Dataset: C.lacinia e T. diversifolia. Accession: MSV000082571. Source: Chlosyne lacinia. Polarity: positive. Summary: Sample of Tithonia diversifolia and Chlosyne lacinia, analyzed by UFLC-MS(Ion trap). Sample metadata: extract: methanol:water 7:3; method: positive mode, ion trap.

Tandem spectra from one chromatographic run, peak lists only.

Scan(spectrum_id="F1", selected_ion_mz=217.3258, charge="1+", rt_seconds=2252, peaks=[(81.198,49),(176.899,510),(181.273,1000)])

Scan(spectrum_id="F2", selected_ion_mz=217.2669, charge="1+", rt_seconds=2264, peaks=[(81.116,1000)])

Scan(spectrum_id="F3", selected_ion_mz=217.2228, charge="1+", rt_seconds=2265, peaks=[(81.222,211),(175.991,1000)])

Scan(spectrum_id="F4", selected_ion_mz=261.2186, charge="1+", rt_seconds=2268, peaks=[(184.114,316),(215.241,1000)])

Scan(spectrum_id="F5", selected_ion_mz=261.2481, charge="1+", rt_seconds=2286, peaks=[(157.177,120),(162.180,1000)])

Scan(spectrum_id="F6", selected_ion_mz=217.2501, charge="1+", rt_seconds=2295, peaks=[(81.200,843),(91.204,120),(149.023,443),(180.086,1000),(192.926,173)])

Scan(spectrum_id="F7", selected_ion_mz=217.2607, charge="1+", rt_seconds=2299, peaks=[(133.301,1000)])

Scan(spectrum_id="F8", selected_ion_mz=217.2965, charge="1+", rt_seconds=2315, peaks=[(175.924,1000)])

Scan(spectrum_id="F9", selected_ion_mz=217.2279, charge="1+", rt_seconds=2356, peaks=[(81.117,1000)])

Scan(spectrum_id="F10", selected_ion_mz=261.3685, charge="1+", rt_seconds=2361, peaks=[(200.023,1000)])

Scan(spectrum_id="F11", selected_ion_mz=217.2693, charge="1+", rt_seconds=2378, peaks=[(81.085,1000)])

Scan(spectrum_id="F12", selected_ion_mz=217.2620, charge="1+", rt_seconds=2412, peaks=[(81.054,1000)])

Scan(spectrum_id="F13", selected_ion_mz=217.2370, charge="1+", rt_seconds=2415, peaks=[(81.148,1000)])

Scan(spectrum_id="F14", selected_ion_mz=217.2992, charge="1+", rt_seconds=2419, peaks=[(81.177,1000)])

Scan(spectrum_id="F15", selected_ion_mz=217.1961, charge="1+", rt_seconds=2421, peaks=[(103.272,1000)])

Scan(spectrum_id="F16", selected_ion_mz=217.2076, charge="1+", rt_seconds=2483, peaks=[(157.114,1000)])

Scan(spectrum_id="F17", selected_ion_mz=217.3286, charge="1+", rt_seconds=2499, peaks=[(176.928,1000)])

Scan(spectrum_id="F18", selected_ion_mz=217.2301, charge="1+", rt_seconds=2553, peaks=[(173.083,1000)])

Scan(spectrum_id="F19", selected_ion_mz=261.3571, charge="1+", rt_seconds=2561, peaks=[(91.268,1000)])

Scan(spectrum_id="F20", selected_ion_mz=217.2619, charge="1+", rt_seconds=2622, peaks=[(161.273,1000)])

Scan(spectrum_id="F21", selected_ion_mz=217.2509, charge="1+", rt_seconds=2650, peaks=[(81.117,1000)])

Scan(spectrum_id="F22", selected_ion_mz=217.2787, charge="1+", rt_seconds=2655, peaks=[(86.166,1000)])

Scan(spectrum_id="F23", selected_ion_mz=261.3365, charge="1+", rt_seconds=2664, peaks=[(148.180,881),(244.178,1000)])

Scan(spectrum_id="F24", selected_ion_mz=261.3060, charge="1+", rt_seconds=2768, peaks=[(176.179,1000)])

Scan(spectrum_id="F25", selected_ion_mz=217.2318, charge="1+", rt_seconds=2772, peaks=[(174.336,1000)])

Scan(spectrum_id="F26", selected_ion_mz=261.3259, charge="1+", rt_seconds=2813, peaks=[(201.334,1000)])

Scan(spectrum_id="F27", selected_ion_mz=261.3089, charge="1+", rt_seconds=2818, peaks=[(133.147,145),(149.241,310),(165.080,46),(215.304,992),(243.273,1000)])

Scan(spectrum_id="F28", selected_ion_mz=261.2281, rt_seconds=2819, peaks=[(123.216,708),(173.273,1000)])

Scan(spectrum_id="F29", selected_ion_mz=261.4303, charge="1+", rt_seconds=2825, peaks=[(108.073,454),(193.024,507),(220.896,103),(243.148,1000)])

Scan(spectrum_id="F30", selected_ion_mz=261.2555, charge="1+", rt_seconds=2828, peaks=[(125.080,33),(176.055,407),(192.018,21),(215.209,121),(220.178,144),(243.160,1000)])
